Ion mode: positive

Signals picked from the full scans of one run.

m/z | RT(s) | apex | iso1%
110.021 | 327 | 1.7e1 | -
697.350 | 327 | 2.0e0 | -
112.960 | 328 | 1.2e1 | -
165.979 | 328 | 2.0e0 | -
186.961 | 328 | 3.8e1 | -
207.072 | 329 | 4.1e0 | -
770.191 | 329 | 3.0e0 | -
331.089 | 330 | 3.5e1 | -
117.966 | 331 | 5.1e0 | -
156.975 | 331 | 9.1e0 | -
149.959 | 331 | 6.3e0 | -
211.086 | 331 | 2.0e0 | -
759.214 | 332 | 2.1e1 | -
141.960 | 332 | 3.6e1 | -
171.997 | 332 | 1.3e1 | -
597.165 | 333 | 6.1e0 | -
801.241 | 333 | 3.5e1 | -
111.987 | 333 | 1.9e1 | -
102.014 | 333 | 7.4e0 | -
130.010 | 334 | 6.4e0 | -
317.262 | 334 | 1.0e1 | -
117.936 | 334 | 7.1e0 | -
113.013 | 334 | 4.1e0 | -
141.963 | 335 | 3.7e1 | -
186.965 | 335 | 3.6e1 | -
201.015 | 335 | 3.0e0 | -
128.952 | 335 | 3.6e1 | -
111.521 | 335 | 5.1e0 | -
112.967 | 336 | 1.5e1 | -
169.981 | 337 | 1.4e1 | -
117.940 | 337 | 7.1e0 | -
681.226 | 337 | 4.1e0 | -
145.929 | 338 | 1.0e1 | -
143.966 | 338 | 8.3e0 | -
115.968 | 338 | 1.2e1 | -
112.518 | 338 | 4.1e0 | -
563.295 | 339 | 1.1e1 | -
519.252 | 339 | 6.1e0 | -
102.033 | 339 | 6.4e0 | -
110.526 | 340 | 3.0e0 | -
149.018 | 340 | 3.0e0 | -
159.968 | 341 | 1.4e1 | -
112.522 | 341 | 8.1e0 | -
660.185 | 341 | 7.1e0 | -
177.052 | 341 | 5.9e0 | -
729.694 | 341 | 4.1e0 | -
739.189 | 342 | 1.8e1 | -
877.253 | 342 | 3.9e0 | -
241.890 | 342 | 1.1e1 | -
100.508 | 342 | 1.0e1 | -
111.987 | 343 | 1.7e1 | -
102.505 | 343 | 4.1e0 | -
112.960 | 343 | 1.1e1 | -
770.429 | 343 | 3.0e0 | -
109.987 | 343 | 1.0e0 | -
771.215 | 344 | 3.2e1 | -
241.890 | 344 | 1.1e1 | -
773.261 | 345 | 7.1e0 | -
213.155 | 346 | 1.9e1 | -
116.980 | 346 | 3.0e0 | -
412.042 | 346 | 2.6e1 | -
139.992 | 346 | 1.2e1 | -
130.014 | 347 | 5.2e0 | -
493.135 | 348 | 1.0e1 | -
156.964 | 348 | 9.0e0 | -
111.981 | 349 | 1.6e1 | -
115.969 | 349 | 1.3e1 | -
102.510 | 349 | 5.1e0 | -
282.231 | 349 | 3.0e0 | -
331.084 | 350 | 8.1e0 | -
137.974 | 350 | 6.1e0 | -
226.066 | 351 | 4.1e0 | -
227.031 | 351 | 1.7e1 | -
1123.273 | 351 | 5.7e0 | -
114.970 | 352 | 8.9e0 | -
111.520 | 353 | 7.1e0 | -
139.043 | 353 | 1.6e1 | -
121.029 | 353 | 1.0e1 | -
140.955 | 354 | 5.1e0 | -
100.511 | 355 | 1.2e1 | -
358.143 | 356 | 1.5e1 | -
158.005 | 356 | 1.2e1 | -
154.994 | 357 | 1.3e1 | -
1048.269 | 357 | 1.3e1 | -
112.961 | 357 | 1.1e1 | -
139.994 | 357 | 1.1e1 | -
182.966 | 358 | 9.1e0 | -
102.092 | 359 | 3.3e0 | -
1136.910 | 360 | 6.1e0 | -
1478.399 | 360 | 6.1e0 | -
143.051 | 360 | 4.1e0 | -
149.958 | 360 | 9.1e0 | -
126.959 | 361 | 4.1e0 | -
114.969 | 361 | 1.2e1 | -
117.962 | 362 | 7.1e0 | -
143.961 | 363 | 6.2e0 | -
659.202 | 364 | 3.1e1 | -
115.967 | 364 | 1.6e1 | -
100.511 | 364 | 1.2e1 | -
169.982 | 364 | 1.7e1 | -
